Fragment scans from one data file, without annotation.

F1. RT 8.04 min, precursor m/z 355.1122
mz = np.array([150.014, 312.106, 355.112])
h = np.array([3, 3, 100])
